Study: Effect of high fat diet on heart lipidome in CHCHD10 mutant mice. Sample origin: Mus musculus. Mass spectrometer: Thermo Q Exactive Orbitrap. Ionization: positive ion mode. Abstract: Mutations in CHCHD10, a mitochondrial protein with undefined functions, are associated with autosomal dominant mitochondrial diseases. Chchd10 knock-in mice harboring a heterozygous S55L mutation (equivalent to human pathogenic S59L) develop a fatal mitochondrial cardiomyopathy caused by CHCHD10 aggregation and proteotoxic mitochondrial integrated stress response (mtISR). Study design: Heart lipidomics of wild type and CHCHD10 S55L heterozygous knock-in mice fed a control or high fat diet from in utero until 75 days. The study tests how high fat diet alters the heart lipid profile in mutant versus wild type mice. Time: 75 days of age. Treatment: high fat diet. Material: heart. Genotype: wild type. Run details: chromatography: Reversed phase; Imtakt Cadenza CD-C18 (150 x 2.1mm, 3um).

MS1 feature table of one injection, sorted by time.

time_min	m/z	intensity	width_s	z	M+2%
6.69	548.2947	5.8e5	10	1	-
6.69	619.3144	5.5e5	10	1	-
6.69	680.3467	4.9e5	8	-	-
6.69	581.2418	3.4e5	10	1	-
6.69	678.3316	3.2e5	7	1	-
6.69	878.5820	2.6e5	8	1	-
6.69	768.3737	2.5e5	8	-	-
6.71	526.3134	2.3e6	10	1	6
6.71	352.3204	1.8e6	10	1	-
6.71	374.3023	5.0e5	10	1	-
6.71	554.4255	4.6e5	8	1	-
6.71	335.2938	4.0e5	8	1	-
6.73	810.5990	8.7e5	5	1	-
6.73	806.5682	8.1e5	5	1	-
6.73	786.5989	7.6e5	5	1	-
6.73	834.5994	6.7e5	5	1	-
6.73	760.5815	6.5e5	5	1	-
6.73	782.5646	6.2e5	8	1	-
6.73	788.6141	4.5e5	5	-	-
6.73	758.5688	3.3e5	5	1	-
6.73	808.5818	3.3e5	5	-	-
6.75	358.3673	2.9e6	7	1	3
6.75	506.3602	1.3e6	8	1	-
6.75	425.2655	9.2e5	14	1	-
6.75	420.3103	2.7e5	8	1	-
6.77	482.3601	4.6e6	8	1	5
6.77	624.4676	3.8e5	7	1	-
6.77	504.3408	2.9e5	7	1	-
6.79	510.3550	4.1e6	9	1	5
6.79	645.3303	1.9e6	10	1	5
6.79	504.4042	1.6e6	9	1	7
6.79	667.3123	4.9e5	10	1	-
6.79	532.3367	3.1e5	9	1	-
6.79	980.4320	2.4e5	11	1	-
6.81	324.2893	4.3e5	7	1	-
6.83	738.5357	3.7e5	9	1	-
6.85	510.3982	2.4e5	11	1	-
6.89	508.3763	1.4e6	10	1	4
6.89	580.4420	2.8e5	7	1	-
6.91	438.2976	4.6e6	9	1	4
6.91	650.4388	1.4e6	11	1	9
6.91	460.2796	9.8e5	9	1	-
6.91	482.2619	4.3e5	9	1	-
6.93	834.6006	4.5e5	9	-	-
6.93	694.5101	3.6e5	9	1	13
6.95	806.5692	8.4e5	7	1	-
6.95	830.5689	5.1e5	6	1	-
6.97	370.3677	4.9e5	9	1	-
6.99	314.3412	2.5e5	9	-	-
7.02	649.3639	2.4e6	10	1	9
7.02	671.3458	6.6e5	11	1	8
7.02	693.3274	2.4e5	9	1	-
7.04	526.4308	6.7e5	60	1	-
7.06	650.4820	4.4e5	9	1	6
7.08	464.3129	2.8e6	10	1	5
7.08	486.2950	6.1e5	10	1	-
7.08	508.2767	2.6e5	9	1	-
7.10	722.5147	2.5e5	20	1	-
7.12	420.3315	6.1e5	83	1	-
7.12	806.5683	5.7e5	6	-	-
7.12	280.2632	2.9e5	10	1	-
7.12	311.2575	2.8e5	16	1	-
7.12	808.5688	2.8e5	12	1	-
7.18	546.3527	9.3e5	9	1	-
7.18	638.4021	6.2e5	10	1	12
7.18	606.4571	3.4e5	7	1	-
7.22	511.3176	5.3e5	9	1	6
7.22	489.3354	2.6e5	10	1	-
7.26	270.3153	8.2e5	10	1	-
7.28	550.3868	4.5e5	10	1	8
7.30	916.6563	6.0e5	9	1	19
7.32	472.3996	3.2e6	10	1	6
7.32	326.3778	5.9e5	10	1	-
7.32	438.3784	4.0e5	73	-	-
7.32	377.2659	3.0e5	9	1	-
7.32	672.5252	2.4e5	11	1	-
7.38	498.4146	1.6e6	12	1	8
7.40	802.5877	3.0e5	7	1	-
7.42	872.6290	1.6e6	10	1	14
7.42	371.1006	7.6e5	8	1	20
7.42	628.4979	3.4e5	11	1	-
7.44	554.1757	1.0e6	9	1	35
7.44	608.3919	7.2e5	20	-	-
7.44	537.3330	6.9e5	7	1	-
7.44	781.0581	3.2e5	23	-	-
7.44	385.2876	2.6e5	7	-	-
7.46	604.3096	5.0e5	6	-	-
7.46	515.3519	4.0e5	7	1	-
7.46	733.4367	2.9e5	8	-	-
7.46	705.3262	2.8e5	9	-	-
7.46	355.0693	2.7e5	8	-	-
7.46	646.2776	2.5e5	11	-	-
7.48	622.4071	1.5e6	13	1	9
7.48	442.3884	6.8e5	8	-	-
7.48	1085.6886	6.7e5	6	1	-
7.48	543.3424	6.4e5	6	2	-
7.48	1154.6925	5.7e5	7	-	-
7.48	808.0326	4.8e5	6	2	-
7.48	647.3021	4.8e5	8	1	-
7.48	637.3391	3.0e5	9	-	-
